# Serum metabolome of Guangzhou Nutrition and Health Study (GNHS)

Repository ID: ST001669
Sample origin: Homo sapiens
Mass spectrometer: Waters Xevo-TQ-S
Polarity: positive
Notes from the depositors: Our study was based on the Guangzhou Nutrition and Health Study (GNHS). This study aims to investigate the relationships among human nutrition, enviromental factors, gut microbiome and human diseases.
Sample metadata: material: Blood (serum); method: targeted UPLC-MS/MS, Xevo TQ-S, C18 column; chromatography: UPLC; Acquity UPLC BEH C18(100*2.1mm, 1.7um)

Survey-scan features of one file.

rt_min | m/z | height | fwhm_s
5.94 | 419.110 | 2.1e5 | 3
5.95 | 431.110 | 2.7e4 | 4
5.98 | 389.100 | 3.0e6 | 3
6.10 | 419.110 | 1.1e4 | 2
